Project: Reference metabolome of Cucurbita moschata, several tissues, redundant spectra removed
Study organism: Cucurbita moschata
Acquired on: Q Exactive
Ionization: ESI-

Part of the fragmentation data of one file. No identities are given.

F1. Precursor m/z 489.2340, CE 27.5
{"m_z": [453.2036,447.2612,355.1294,190.0499,152.0707,101.0235,85.0283,78.9577,71.0126,59.0125], "I": [45,20,20,21,25,27,25,25,39,1000]}

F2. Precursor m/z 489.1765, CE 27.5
{"m_z": [328.1272,327.1235,161.0448,152.0426,151.0391,136.0156,122.0321,121.0284,113.0231,111.0077,101.0233,85.0282,71.0125,59.0125], "I": [103,1000,30,32,675,400,30,913,34,34,48,65,67,149]}

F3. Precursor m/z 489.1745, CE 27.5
{"m_z": [489.1743,327.1223,315.0484,309.1111,241.0117,174.1214,173.1175,171.1022,152.9949,128.0350,127.1117,96.9684,78.9578,59.0125], "I": [962,27,93,97,316,31,1000,35,573,35,75,127,551,31]}

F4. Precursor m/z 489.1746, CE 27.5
{"m_z": [489.1741,315.0495,241.0116,223.0012,174.1205,173.1175,152.9949,127.1116,113.0347,96.9684,78.9578,72.9917,71.0125,59.0124], "I": [963,124,192,80,43,1000,789,76,29,81,435,25,39,28]}

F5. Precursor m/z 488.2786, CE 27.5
{"m_z": [488.2784,278.2208,277.2173,252.2046,228.0645,210.0533,154.0266,152.9950,78.9578], "I": [211,71,1000,21,23,140,55,38,278]}

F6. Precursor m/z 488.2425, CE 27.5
{"m_z": [488.2431,292.2002,291.1968,247.2060,214.0481,196.0374,152.9947,140.0109,139.1118,113.0961,78.9578,69.8811,59.0125,57.0333], "I": [394,75,1000,86,82,187,60,101,139,384,457,57,83,108]}

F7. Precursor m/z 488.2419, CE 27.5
{"m_z": [488.2419,292.1996,291.1967,247.2070,214.0481,196.0370,177.0914,140.0105,139.1119,113.0961,78.9578,71.0488,59.0126,57.0333], "I": [148,78,1000,81,85,46,37,60,98,338,145,50,55,72]}

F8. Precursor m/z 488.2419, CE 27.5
{"m_z": [488.2422,292.2000,291.1967,273.1860,247.2063,229.1959,214.0479,196.0374,193.1228,165.1277,152.9950,140.0109,78.9578,59.0125], "I": [416,75,1000,109,88,20,63,120,85,176,111,95,376,69]}

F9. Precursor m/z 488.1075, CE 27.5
{"m_z": [327.1234,225.0260,224.0226,209.1173,205.1227,151.0390,136.0154,121.0284,111.0076,85.0282,73.0281,71.0125,68.0241,59.0125], "I": [58,29,531,26,30,39,31,55,26,39,31,27,1000,198]}

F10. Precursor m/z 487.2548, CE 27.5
{"m_z": [345.1379,307.1906,291.1967,235.1334,196.0374,185.1176,121.0649,113.0959,97.0650,89.0231,78.9577,71.0489,71.0125,59.0125], "I": [222,180,1000,110,104,112,104,135,177,251,300,184,307,351]}

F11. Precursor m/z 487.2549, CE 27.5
{"m_z": [171.1013,161.0447,126.9946,113.0235,101.0233,99.0078,89.0232,85.0281,78.9578,73.0282,72.9918,71.0125,68.0240,59.0125], "I": [113,238,108,296,377,69,139,264,254,141,68,570,87,1000]}

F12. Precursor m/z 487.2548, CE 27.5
{"m_z": [487.2520,238.2602,218.8373,113.0233,102.0630,101.0230,85.0282,83.0127,73.0279,71.0126,59.0125], "I": [287,89,95,107,95,172,246,126,119,262,1000]}

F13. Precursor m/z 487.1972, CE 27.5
{"m_z": [224.1158,223.1124,59.0125], "I": [24,279,1000]}

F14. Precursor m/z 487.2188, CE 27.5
{"m_z": [427.1094,265.0875,171.1018,152.9950,113.0236,101.0232,93.0334,78.9579,71.0125,59.0125], "I": [50,57,42,42,28,34,29,40,43,1000]}

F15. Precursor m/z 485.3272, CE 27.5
{"m_z": [485.3268,467.3183,441.3013,423.3252,421.3093,405.3162,367.2637,73.0282], "I": [1000,16,35,21,14,12,19,484]}

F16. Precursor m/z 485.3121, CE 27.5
{"m_z": [485.3122,161.0447,159.0291,113.0233,101.0233,99.0076,95.0127,89.0232,85.0283,83.0126,73.0282,71.0126,59.0125,57.0333], "I": [517,465,95,440,553,140,81,130,457,136,312,1000,330,71]}

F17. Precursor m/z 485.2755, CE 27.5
{"m_z": [467.2783,411.2540,393.2440,375.2327,353.2121,277.2187,219.1383,120.0554,96.9590,93.0331,78.9577,59.0126], "I": [44,150,221,51,103,32,30,26,42,55,60,1000]}

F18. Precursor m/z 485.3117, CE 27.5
{"m_z": [485.3122,161.0447,143.0339,119.0340,113.0234,101.0232,99.0076,95.0127,89.0232,85.0283,83.0125,73.0282,71.0126,59.0125], "I": [427,410,66,143,398,627,119,73,347,367,100,251,1000,493]}

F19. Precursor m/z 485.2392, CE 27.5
{"m_z": [379.1185,378.1100,285.0776,243.1233,225.1124,211.1334,197.1178,191.0191,171.1020,93.0333,85.0282,71.0126,59.0125,57.0332], "I": [217,88,111,82,67,120,80,153,93,63,421,117,1000,83]}

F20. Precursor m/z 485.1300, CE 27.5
{"m_z": [191.0189,147.0289,129.0183,111.0076,86.0315,85.0282,84.0204,83.0125,71.0125,59.0125,57.0332,55.0176], "I": [341,141,90,40,24,1000,27,25,30,63,145,26]}

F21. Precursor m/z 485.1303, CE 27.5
{"m_z": [309.1193,191.0191,173.0085,147.0290,129.0183,111.0077,86.0316,85.0282,84.0202,83.0126,71.0125,59.0125,57.0333,55.0176], "I": [25,372,25,159,104,38,22,1000,24,22,27,63,135,21]}

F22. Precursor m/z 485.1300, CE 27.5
{"m_z": [191.0190,173.0082,147.0289,129.0183,111.0076,86.0316,85.0282,84.0204,83.0127,71.0125,59.0125,57.0332,55.0174], "I": [387,24,163,104,48,24,1000,24,24,33,53,139,22]}

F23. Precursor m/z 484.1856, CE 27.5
{"m_z": [401.1368,322.1325,209.0732,161.0446,119.0338,113.0232,101.0232,99.0075,89.0232,85.0282,73.0281,71.0125,68.0241,59.0125], "I": [218,104,392,325,68,225,370,62,212,249,138,572,1000,409]}

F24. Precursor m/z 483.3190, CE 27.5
{"m_z": [483.3225,465.3078,451.3301,450.3185,449.3128,447.2973,420.2885,351.2389,333.2299,225.1604,224.1772,209.1174,83.0490,81.0334], "I": [315,916,211,297,833,881,249,246,363,457,311,323,1000,224]}

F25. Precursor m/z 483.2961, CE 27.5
{"m_z": [483.2963,179.0554,161.0446,119.0339,113.0233,101.0232,95.0126,89.0232,85.0282,83.0125,73.0282,72.9918,71.0125,59.0125], "I": [473,56,107,408,341,558,57,717,220,70,96,56,756,1000]}

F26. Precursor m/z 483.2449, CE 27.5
{"m_z": [424.2275,423.2235,291.1814,161.0448,131.0340,113.0232,101.0232,89.0232,85.0283,83.0125,78.9575,73.0282,71.0125,59.0125], "I": [88,1000,320,85,133,198,388,215,305,92,90,114,496,521]}

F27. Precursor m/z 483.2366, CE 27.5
{"m_z": [483.2365,171.0056,152.9950,150.9792,99.0440,96.9685,78.9578,59.0125,57.0333], "I": [251,40,1000,22,20,69,592,24,21]}

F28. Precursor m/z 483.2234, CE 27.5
{"m_z": [294.2141,293.2123,275.2018,223.1340,171.1019,152.9950,135.0289,121.0284,89.0232,78.9577,75.0075,71.0125,69.9282,59.0124], "I": [72,1000,110,56,57,56,446,49,52,79,395,49,159,88]}

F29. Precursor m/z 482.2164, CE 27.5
{"m_z": [482.2166,257.1394,225.1128,224.0687,207.1020,181.1226,168.0423,163.1121,152.9948,135.0442,125.0962,122.9842,99.0077,78.9578], "I": [531,361,1000,137,471,210,72,66,127,66,204,227,97,462]}

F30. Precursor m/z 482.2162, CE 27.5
{"m_z": [482.2172,423.1437,257.1393,226.1163,225.1127,207.1021,181.1223,163.1116,152.9951,125.0964,122.9843,99.0075,97.0285,78.9578], "I": [297,68,470,60,1000,400,224,105,143,168,122,118,66,282]}

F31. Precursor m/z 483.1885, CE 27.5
{"m_z": [377.1458,376.1387,242.0770,241.0728,209.0735,198.0665,152.9949,101.0232,78.9577,71.0126,68.0241,59.0126], "I": [147,388,75,1000,28,185,61,27,44,44,59,30]}

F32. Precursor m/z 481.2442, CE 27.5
{"m_z": [309.1707,307.1916,235.1332,211.1332,209.1180,185.1178,152.9948,125.0964,121.0648,99.0076,97.0647,96.9683,78.9579,65.0384], "I": [110,397,176,108,94,253,92,96,202,1000,239,84,161,118]}

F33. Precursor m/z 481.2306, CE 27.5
{"m_z": [421.2085,289.1657,171.0054,152.9951,149.0447,131.0336,113.0236,101.0234,96.9685,89.0232,85.0282,78.9578,71.0126,59.0126], "I": [151,89,51,1000,89,64,49,104,81,129,36,881,183,203]}

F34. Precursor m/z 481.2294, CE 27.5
{"m_z": [253.0927,227.1287,210.1216,209.1177,209.0292,201.1124,191.0189,173.0084,111.0076,101.0233,89.0232,85.0283,71.0124,59.0124], "I": [298,208,71,1000,93,477,78,67,129,64,86,199,70,98]}

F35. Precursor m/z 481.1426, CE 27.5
{"m_z": [419.1769,297.1140,279.1027,171.0052,152.9951,131.0493,125.0235,99.0440,96.9685,96.9591,78.9578,69.9467,59.0126,57.0333], "I": [67,79,41,50,1000,46,49,88,82,106,797,84,110,93]}

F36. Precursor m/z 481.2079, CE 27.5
{"m_z": [481.2082,276.1685,275.1649,274.1574,257.1545,245.1544,242.1309,189.0914,174.0677,148.0520,136.0526,135.0441,122.0363,71.0125], "I": [58,94,1000,215,53,88,39,30,79,58,44,465,74,35]}

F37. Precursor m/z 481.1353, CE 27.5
{"m_z": [173.0083,154.9977,129.0184,112.0110,111.0076,85.0282,83.0126,72.9918,67.0176], "I": [359,148,58,31,1000,174,32,30,25]}

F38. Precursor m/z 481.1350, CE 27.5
{"m_z": [173.0082,154.9976,129.0183,112.0109,111.0076,101.0232,85.0282,83.0126,72.9918,67.0175], "I": [351,146,58,27,1000,23,179,27,34,29]}

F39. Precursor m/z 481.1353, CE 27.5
{"m_z": [173.0083,154.9978,129.0184,112.0110,111.0077,101.0234,85.0282,83.0126,72.9918,67.0176], "I": [348,138,55,30,1000,20,193,35,32,28]}

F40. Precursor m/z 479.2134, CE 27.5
{"m_z": [479.2130,461.2032,243.1236,226.1161,225.1127,207.1021,199.1333,181.1226,163.1120,101.0233,99.0076,89.0230,71.0125,59.0125], "I": [1000,117,198,48,652,293,325,163,58,54,118,37,54,63]}

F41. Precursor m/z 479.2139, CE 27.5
{"m_z": [479.2151,431.1520,249.0621,229.1443,171.1019,152.9951,113.0234,89.0231,87.0076,85.0282,78.9579,75.0074,71.0125,59.0127], "I": [1000,81,92,503,84,72,170,38,52,176,94,141,88,117]}

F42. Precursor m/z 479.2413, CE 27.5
{"m_z": [479.2414,312.2264,311.2227,293.2122,211.1334,199.1333,197.1176,193.1222,185.0211,171.1020,167.0104,129.0912,110.9841,78.9577], "I": [377,96,1000,179,145,39,77,36,80,79,55,37,91,114]}

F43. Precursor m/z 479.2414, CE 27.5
{"m_z": [479.2414,312.2262,311.2225,293.2122,211.1333,197.1174,193.1231,185.0211,171.1017,167.0107,139.1116,129.0908,110.9842,78.9577], "I": [437,99,1000,162,131,77,41,92,125,77,40,35,112,139]}

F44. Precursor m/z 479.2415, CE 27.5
{"m_z": [479.2420,312.2259,311.2228,293.2127,211.1335,197.1176,185.0217,171.1014,167.0107,129.0916,110.9842,80.9640,78.9578,59.0125], "I": [520,95,1000,137,167,93,81,73,115,53,159,59,221,52]}

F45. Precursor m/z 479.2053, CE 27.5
{"m_z": [479.2049,312.1904,311.1864,293.1759,275.1651,268.1997,267.1964,249.1860,185.0214,152.9948,110.9841,80.9639,78.9577,59.0125], "I": [624,67,648,404,106,87,1000,73,81,88,98,93,160,67]}

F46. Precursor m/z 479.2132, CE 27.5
{"m_z": [479.2129,244.1270,243.1235,226.1159,225.1127,207.1020,199.1332,181.1225,163.1119,125.0961,99.0075,97.0282,71.0125,59.0125], "I": [1000,25,336,32,436,274,137,177,67,48,163,34,32,43]}

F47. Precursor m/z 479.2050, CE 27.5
{"m_z": [479.2046,312.1894,311.1864,293.1758,275.1652,268.1998,267.1964,249.1855,185.0210,167.0105,152.9948,110.9842,78.9578,59.0125], "I": [649,61,637,379,96,68,1000,76,70,32,106,94,147,38]}

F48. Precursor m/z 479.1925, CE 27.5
{"m_z": [479.1931,432.1753,431.1708,269.1183,225.1129,165.0549,135.0442,134.0365,111.0073,107.0491,101.0231,85.0282,71.0126,59.0125], "I": [114,113,1000,228,127,231,917,203,64,307,98,97,123,119]}

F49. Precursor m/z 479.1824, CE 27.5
{"m_z": [479.1800,403.1661,342.1170,341.1141,297.1247,273.1245,238.0868,188.0344,176.0346,152.0708,132.0445,122.0601,108.0444,107.0366], "I": [179,258,73,678,76,466,149,57,100,1000,199,391,558,63]}

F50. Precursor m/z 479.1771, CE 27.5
{"m_z": [479.1789,387.1665,299.1137,179.0555,167.0706,119.0339,113.0233,101.0232,99.0440,89.0232,85.0282,72.9918,71.0125,59.0125], "I": [519,190,158,162,155,222,281,404,155,579,254,274,651,1000]}

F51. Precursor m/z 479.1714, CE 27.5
{"m_z": [341.1183,329.1181,265.0869,253.0869,225.0921,211.0762,210.0680,177.0549,152.9950,135.0441,134.0365,93.0333,78.9578,69.9746], "I": [384,349,572,1000,243,162,128,171,431,374,279,149,303,126]}

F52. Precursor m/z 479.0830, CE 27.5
{"m_z": [479.0828,317.0296,316.0221,299.0196,287.0197,272.0315,271.0245,270.0169,243.1233,243.0298,225.1124,207.1018,178.9978,151.0027], "I": [1000,312,459,284,136,89,304,86,97,86,148,83,59,74]}

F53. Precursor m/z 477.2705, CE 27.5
{"m_z": [417.2492,315.0503,314.0429,300.0257,299.0196,271.0248,161.0447,113.0233,101.0232,89.0232,85.0282,73.0281,71.0126,59.0125], "I": [439,404,539,92,527,424,248,167,289,203,140,98,338,1000]}

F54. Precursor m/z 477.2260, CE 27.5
{"m_z": [477.2235,309.2072,291.1964,251.1651,249.1493,233.1544,223.1697,195.1387,185.0215,152.9949,110.9841,78.9578,69.0333,59.0125], "I": [436,1000,208,519,270,133,186,101,102,477,153,555,94,113]}

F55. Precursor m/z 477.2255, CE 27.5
{"m_z": [477.2259,310.2108,309.2070,291.1966,247.2059,209.1176,185.0211,181.1227,165.1276,163.1118,125.0963,110.9841,83.0126,78.9578], "I": [544,109,858,868,136,1000,190,102,180,110,96,198,111,252]}

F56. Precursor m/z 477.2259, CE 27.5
{"m_z": [477.2282,415.1550,309.2071,291.1968,251.1647,211.0761,185.0214,171.1019,167.0107,152.9952,137.0962,110.9841,78.9578,71.0491], "I": [767,325,1000,487,318,199,109,298,235,242,133,231,576,117]}

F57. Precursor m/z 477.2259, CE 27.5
{"m_z": [477.2257,310.2112,309.2072,291.1966,211.1333,197.1176,185.0214,171.1016,169.1228,167.0105,111.0804,110.9842,78.9578,59.0125], "I": [862,86,1000,312,159,757,159,132,72,223,171,338,403,264]}

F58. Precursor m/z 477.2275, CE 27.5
{"m_z": [477.2318,310.2107,309.2073,291.1968,251.1653,185.1176,185.0214,171.1018,167.0103,152.9951,137.0962,110.9842,78.9578,71.0490], "I": [407,73,1000,431,205,100,92,233,65,450,87,148,413,94]}

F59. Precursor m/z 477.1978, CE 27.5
{"m_z": [477.1972,253.0923,241.1078,223.0970,198.1211,197.1176,179.1070,153.0547,101.0232,89.0230,85.0282,71.0125,69.0333,59.0125], "I": [970,35,121,24,49,1000,70,38,48,38,38,51,31,86]}

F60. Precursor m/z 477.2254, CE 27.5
{"m_z": [477.2256,309.2072,291.1966,247.2065,209.1176,185.0212,181.1230,167.0105,165.1276,139.1116,125.0962,110.9841,83.0126,78.9577], "I": [1000,526,681,100,686,133,93,419,147,77,96,383,98,488]}

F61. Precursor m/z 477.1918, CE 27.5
{"m_z": [477.1924,445.1668,427.1558,415.1556,397.1432,367.1328,152.9950,147.0443,131.0493,119.0492,78.9578,71.0125,61.9871,59.0126], "I": [1000,84,48,33,36,66,379,87,33,31,294,29,32,77]}

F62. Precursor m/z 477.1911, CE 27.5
{"m_z": [416.1576,415.1552,309.2076,291.1970,249.1493,239.0710,231.1389,211.0757,160.0522,152.9949,134.0363,121.0285,78.9578,69.0333], "I": [116,1000,254,188,639,240,87,100,331,646,196,325,582,133]}

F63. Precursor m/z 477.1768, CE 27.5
{"m_z": [477.1721,459.1664,285.1126,267.1028,223.0763,210.0686,179.0554,147.0443,119.0340,113.0234,101.0233,89.0231,71.0126,59.0125], "I": [149,112,103,101,106,194,185,147,349,296,313,838,701,1000]}

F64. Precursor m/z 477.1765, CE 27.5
{"m_z": [477.1767,429.1549,268.1059,267.1025,209.0298,165.0549,135.0443,134.0363,107.0491,101.0232,89.0232,85.0282,71.0126,59.0125], "I": [237,210,106,1000,117,106,382,407,122,124,174,190,302,199]}

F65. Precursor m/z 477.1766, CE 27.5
{"m_z": [477.1757,429.1551,267.1027,179.0551,165.0549,135.0442,134.0364,119.0339,113.0231,107.0492,101.0231,89.0232,71.0125,59.0125], "I": [160,157,593,83,289,1000,299,94,74,297,115,225,195,247]}

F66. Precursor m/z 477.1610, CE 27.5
{"m_z": [133.0496,75.0074,72.9918], "I": [214,1000,38]}

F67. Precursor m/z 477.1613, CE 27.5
{"m_z": [315.1239,279.1022,267.1025,249.0916,237.0923,209.0293,161.0595,135.0444,133.0496,121.0284,85.0283,75.0073,72.9919,59.0124], "I": [135,149,1000,184,204,212,266,243,928,138,246,149,152,192]}

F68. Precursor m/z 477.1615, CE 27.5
{"m_z": [133.0496,75.0074,72.9920], "I": [146,1000,33]}

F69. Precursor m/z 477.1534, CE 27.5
{"m_z": [309.2068,291.1966,251.1650,211.1335,126.9946,78.9578,59.0125], "I": [62,102,27,70,274,30,1000]}

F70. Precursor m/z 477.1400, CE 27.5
{"m_z": [477.1397,282.0700,281.0666,195.0655,151.0758,137.0234,135.0442,123.0440,113.0233,101.0232,93.0333,85.0283,71.0125,59.0125], "I": [981,70,1000,601,57,888,175,65,79,144,419,86,180,469]}

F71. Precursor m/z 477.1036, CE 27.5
{"m_z": [371.0611,210.0332,209.0296,191.0192,147.0289,133.0134,129.0184,111.0077,85.0282,71.0125,70.1023,59.0124,57.0332], "I": [36,31,1000,203,48,20,48,27,439,58,20,52,43]}

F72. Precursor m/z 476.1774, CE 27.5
{"m_z": [205.0709,181.0696,180.0658,163.0392,133.0496,119.0491,99.0076,93.0334,89.0231,75.0074,72.9918,72.0079,71.0125,59.0125], "I": [23,22,383,97,1000,81,23,29,22,112,97,42,29,35]}

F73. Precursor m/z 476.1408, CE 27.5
{"m_z": [314.1115,301.0352,152.9947,125.0235,121.0282,101.0234,99.0440,78.9578,71.0126,69.8845,69.8803,61.9870,59.0125,57.0332], "I": [301,285,132,132,320,144,326,185,184,267,160,1000,417,285]}

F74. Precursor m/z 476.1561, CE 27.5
{"m_z": [476.1559,352.1035,292.0828,267.1023,250.0719,222.0773,208.0609,191.0341,147.0442,135.0443,123.0441,86.0233,72.0078,59.0125], "I": [1000,118,201,113,140,84,368,87,148,66,881,101,92,79]}

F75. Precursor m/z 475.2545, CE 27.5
{"m_z": [415.2336,295.1374,197.0271,161.0446,129.9951,128.9916,113.0233,101.0233,89.0231,85.0282,71.0125,69.0274,68.0241,59.0125], "I": [239,75,176,110,81,193,93,127,114,91,242,111,1000,758]}

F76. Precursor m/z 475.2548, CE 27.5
{"m_z": [193.0497,161.0446,143.0341,131.0339,119.0339,113.0232,111.0076,101.0232,89.0231,85.0282,83.0126,73.0282,71.0125,59.0125], "I": [43,92,38,40,48,216,48,390,113,122,116,367,400,1000]}

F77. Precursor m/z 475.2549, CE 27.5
{"m_z": [415.2336,373.2232,165.0182,101.0232,89.0232,71.0125,59.0125], "I": [67,61,23,26,25,35,1000]}

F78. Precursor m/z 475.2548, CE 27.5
{"m_z": [415.2351,373.2222,239.1289,195.1383,101.0233,89.0231,71.0125,59.0125], "I": [35,40,27,217,34,29,40,1000]}

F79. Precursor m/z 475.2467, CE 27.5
{"m_z": [475.2422,457.3319,333.2046,311.2223,294.2154,293.2124,275.2004,249.1853,223.1339,199.0374,195.1385,152.9950,78.9578,59.0125], "I": [163,86,118,68,85,1000,107,68,93,91,59,68,174,153]}

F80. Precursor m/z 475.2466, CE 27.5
{"m_z": [475.2468,341.6665,280.2357,279.2329,278.2196,277.2163,263.1650,229.2632,213.0152,195.0053,152.9950,120.9683,78.9577,59.0124], "I": [142,23,74,1000,29,41,158,27,22,30,80,25,196,43]}

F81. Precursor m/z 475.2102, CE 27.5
{"m_z": [475.2106,307.1915,289.1810,245.1909,209.1177,191.1435,185.1177,185.0213,163.1119,125.0962,110.9841,97.0647,78.9577,59.0125], "I": [500,708,992,393,1000,160,137,245,183,162,225,116,271,178]}

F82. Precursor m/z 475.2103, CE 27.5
{"m_z": [475.2105,307.1915,289.1810,245.1906,209.1177,191.1431,185.1172,185.0212,167.0106,163.1120,125.0959,110.9841,78.9578,59.0125], "I": [1000,402,733,261,593,133,96,121,451,121,125,431,625,183]}

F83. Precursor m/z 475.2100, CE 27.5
{"m_z": [475.2102,307.1913,290.1847,289.1808,245.1907,209.1176,191.1433,185.1176,185.0212,163.1118,125.0960,110.9842,83.0124,78.9577], "I": [453,607,98,1000,329,705,154,118,207,147,140,186,106,274]}

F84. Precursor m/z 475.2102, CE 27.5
{"m_z": [475.2106,307.1916,290.1844,289.1809,245.1908,185.0213,167.1069,167.0106,111.0440,110.9842,109.0648,78.9577,71.0489,59.0125], "I": [229,86,95,1000,53,85,27,29,56,90,125,103,40,122]}

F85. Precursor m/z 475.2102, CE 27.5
{"m_z": [475.2106,307.1916,290.1844,289.1809,245.1908,185.0213,167.1069,167.0106,111.0440,110.9842,109.0648,78.9577,71.0489,59.0125], "I": [229,86,95,1000,53,85,27,29,56,90,125,103,40,122]}

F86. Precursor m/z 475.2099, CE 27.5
{"m_z": [475.2080,307.1916,289.1810,245.1907,209.1178,191.1435,185.0216,167.0108,163.1119,125.0962,110.9841,93.0335,78.9578,59.0125], "I": [580,641,1000,334,817,189,225,210,171,177,306,146,387,389]}

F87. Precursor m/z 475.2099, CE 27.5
{"m_z": [475.2110,307.1914,289.1810,250.1526,235.1336,211.1336,209.1179,185.1177,125.0962,121.0648,97.0647,78.9578,71.0490,65.0383], "I": [688,746,239,254,1000,375,446,855,438,992,685,379,399,593]}

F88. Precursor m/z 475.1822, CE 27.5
{"m_z": [314.1324,313.1293,151.0755,129.9138,113.0231,101.0235,85.0283,73.0285,71.0125,59.0124], "I": [78,1000,377,54,53,124,71,81,104,124]}

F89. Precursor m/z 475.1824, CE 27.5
{"m_z": [180.0742,179.0707,164.0470,161.0597,161.0469,147.0411,146.0364,96.9685,96.9590,89.0233,75.0073,71.0125,59.0126], "I": [41,1000,253,95,20,30,340,32,61,25,27,30,402]}

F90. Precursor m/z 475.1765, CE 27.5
{"m_z": [457.1662,307.1915,235.1337,211.1335,209.1174,185.1176,125.0963,121.0649,121.0287,97.0647,78.9578,71.0489,65.0384,59.0126], "I": [188,238,369,112,149,287,166,360,167,267,184,130,242,1000]}

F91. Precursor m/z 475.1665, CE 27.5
{"m_z": [134.0531,133.0496,75.0075,72.9918], "I": [21,1000,79,123]}
